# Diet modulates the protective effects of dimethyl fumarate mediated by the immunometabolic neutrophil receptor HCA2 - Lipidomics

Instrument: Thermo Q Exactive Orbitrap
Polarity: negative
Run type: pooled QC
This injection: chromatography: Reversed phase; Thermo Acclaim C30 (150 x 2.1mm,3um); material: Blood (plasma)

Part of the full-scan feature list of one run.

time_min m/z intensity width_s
30.80 867.8580 3.7e4 33
31.09 514.8006 6.6e4 21
31.16 575.8642 5.5e4 506
31.29 1081.8032 4.9e4 59
31.52 1065.8141 4.6e4 109
31.80 756.5413 4.6e4 126
31.80 789.5258 4.4e4 47
32.03 1565.9650 7.5e4 6
32.03 1465.9710 7.1e4 7
32.03 1665.9617 6.9e4 7
32.09 1065.8122 3.9e4 14
32.25 765.8762 5.1e4 31
32.25 1037.8268 3.6e4 28
32.34 817.5576 3.5e4 188
32.86 1149.7923 3.5e4 23
32.93 352.8538 1.8e5 13
32.93 434.8569 8.2e4 27
32.93 816.5540 7.3e4 57
32.93 694.3999 7.1e4 374
32.93 674.7254 4.7e4 11
32.93 434.8934 4.6e4 29
32.93 569.8549 4.2e4 12
32.93 502.8454 4.2e4 207
32.96 676.3973 2.8e5 358
32.96 686.4263 2.2e5 638
32.96 704.4288 2.1e5 174
32.96 648.3660 1.9e5 333
32.96 571.8501 1.7e5 7
32.96 714.4578 1.6e5 555
32.96 658.3948 1.5e5 359
32.96 732.4603 1.3e5 638
32.96 742.4893 1.3e5 554
32.96 760.4915 1.1e5 402
32.96 770.5203 1.1e5 93
32.96 585.8658 9.8e4 25
32.96 438.0988 9.5e4 562
32.96 788.5226 8.4e4 231
32.96 500.7850 8.2e4 28
32.96 638.3371 7.4e4 29
32.96 657.8669 6.6e4 197
32.96 366.9058 6.2e4 37
32.96 690.4494 5.8e4 72
32.96 728.5097 5.7e4 114
32.96 670.7314 5.4e4 16
32.96 638.8223 5.3e4 340
32.96 667.3718 5.2e4 13
32.96 854.6145 5.1e4 175
32.96 672.4464 5.0e4 259
32.96 844.5852 4.8e4 65
32.96 553.8398 4.7e4 15
32.96 662.4180 4.7e4 25
32.96 722.4312 4.6e4 125
32.96 718.4809 4.6e4 52
32.96 684.7473 4.2e4 17
32.96 672.4119 4.2e4 58
32.96 581.8716 4.0e4 24
33.17 1665.9602 6.4e4 7
33.17 1765.9517 4.4e4 8
33.19 1565.9642 9.7e4 7
33.19 1465.9690 7.8e4 8
33.22 366.8694 1.2e5 67
33.22 589.8797 4.8e4 88
33.69 790.5220 3.9e4 231
33.97 1003.8333 3.9e4 17
34.10 731.8830 4.1e4 33
34.12 1472.7348 3.6e4 33
34.30 1002.8095 3.4e4 30
34.33 799.5543 4.3e4 44
34.33 701.4811 3.9e4 103
34.35 687.4292 1.1e5 468
34.35 826.5836 6.1e4 337
34.35 728.4735 4.3e4 170
34.35 910.7726 4.1e4 543
34.44 700.4783 8.7e4 317
34.44 700.4426 6.5e4 360
34.46 1272.7605 4.8e4 40
34.52 688.7412 3.7e4 43
34.70 840.8725 4.3e4 25
35.05 771.5233 5.1e4 358
35.05 521.8921 3.5e4 43
35.10 634.8890 3.6e4 49
35.10 702.8766 3.5e4 8
35.32 707.4291 3.6e4 50
35.41 1365.9755 6.3e5 6
35.41 1265.9822 1.8e5 6
35.41 731.8831 4.0e4 12
35.41 998.8225 3.7e4 54
35.41 707.8246 3.5e4 26
35.51 711.8399 7.3e4 544
35.53 428.0699 6.6e4 437
35.53 746.5121 3.6e4 60
35.64 566.9011 3.5e4 11
35.80 1081.8025 3.6e4 121
35.82 1046.7471 4.0e4 276
35.89 1565.9666 4.0e4 15
35.91 690.8810 3.7e4 68
36.09 798.5517 8.0e4 173
36.09 725.8531 4.9e4 66
36.11 861.8279 3.6e4 338
36.54 567.8556 7.1e4 25
36.54 483.7974 7.0e4 7
36.54 670.7322 6.1e4 12
36.54 762.4899 4.7e4 39
36.54 793.8395 4.6e4 174
36.54 701.7762 3.4e4 14
36.67 503.8822 4.8e4 12
36.67 639.8583 4.3e4 5
36.70 1565.9635 5.6e5 16
36.70 1465.9695 5.1e5 11
36.70 1010.8401 4.5e5 10
36.70 1365.9764 2.7e5 14
36.70 1418.7665 1.4e5 11
36.70 956.8683 1.2e5 16
36.70 1540.7219 1.0e5 10
36.70 1265.9828 9.2e4 10
36.70 847.8148 6.6e4 481
36.70 1285.7615 4.5e4 14
36.70 606.0397 3.6e4 14
36.76 1064.8110 6.4e5 10
36.76 1132.7983 5.8e5 9
36.76 534.9261 5.7e5 10
36.76 452.9229 5.5e5 10
36.76 942.8523 5.1e5 10
36.76 1200.7861 4.3e5 9
36.76 1146.8149 3.8e5 9
36.76 1268.7714 3.8e5 9
36.76 1078.8270 3.8e5 10
36.76 969.8376 3.4e5 9
36.76 1098.8034 2.8e5 10
36.76 962.8304 2.7e5 9
36.76 1214.8030 2.7e5 10
36.76 1071.8190 2.6e5 10
36.76 1030.8174 2.5e5 9
36.76 1336.7589 2.5e5 9
36.76 1282.7891 2.4e5 9
36.76 1350.7774 2.3e5 9
36.76 1105.8127 2.3e5 9
36.76 1173.7999 2.2e5 9
36.76 1003.8321 2.1e5 9
36.76 1404.7465 2.1e5 9
36.76 384.9351 2.1e5 10
36.76 935.8446 2.1e5 9
36.76 1139.8079 2.1e5 10
36.76 901.8509 2.0e5 10
36.76 1037.8261 2.0e5 9
36.76 731.8813 2.0e5 9
36.76 826.8547 2.0e5 9
36.76 466.9385 2.0e5 10
36.76 799.8688 1.9e5 9
36.76 758.8667 1.9e5 9
36.76 1207.7957 1.8e5 9
36.76 833.8630 1.8e5 9
36.76 976.8451 1.7e5 9
36.76 765.8744 1.7e5 9
36.76 867.8571 1.7e5 9
36.76 1241.7847 1.7e5 9
36.76 1044.8340 1.6e5 10
36.76 888.8813 1.6e5 14
36.76 1486.7506 1.5e5 9
36.76 684.9171 1.5e5 10
36.76 690.8797 1.5e5 9
36.76 894.8425 1.4e5 9
36.76 1309.7725 1.4e5 9
36.76 1072.3196 1.3e5 9
36.76 1166.7923 1.3e5 9
36.76 752.9053 1.3e5 65
36.76 1472.7342 1.3e5 9
36.76 908.8604 1.3e5 11
36.76 1112.8241 1.3e5 13
36.76 616.9299 1.2e5 25
36.76 820.8933 1.2e5 43
36.76 1234.7764 1.2e5 9
36.76 1024.8578 1.1e5 10
36.76 1316.7786 1.1e5 11
36.76 1343.7651 1.1e5 7
36.76 1276.7758 1.1e5 10
36.76 1092.8464 1.0e5 9
36.76 383.9823 9.7e4 13
36.76 840.8696 8.8e4 10
36.76 458.0015 8.8e4 13
36.76 1038.3259 8.7e4 9
36.76 1228.8207 8.6e4 11
36.76 936.3452 7.8e4 7
36.76 1432.7804 7.6e4 11
36.76 997.3231 7.2e4 9
36.76 1038.8149 7.1e4 14
36.76 1547.7367 7.1e4 7
36.76 672.8611 7.1e4 11
36.76 772.8829 6.9e4 8
36.76 1378.7552 6.8e4 7
36.76 548.9427 6.8e4 894
36.76 697.8871 6.8e4 10
36.76 827.3556 6.5e4 10
36.76 740.8492 6.4e4 10
36.76 1256.7878 6.4e4 10
36.76 532.0201 5.8e4 15
36.76 1364.7856 5.7e4 10
36.76 861.3476 5.2e4 7
36.76 736.8300 5.1e4 15
36.76 1374.7401 4.9e4 7
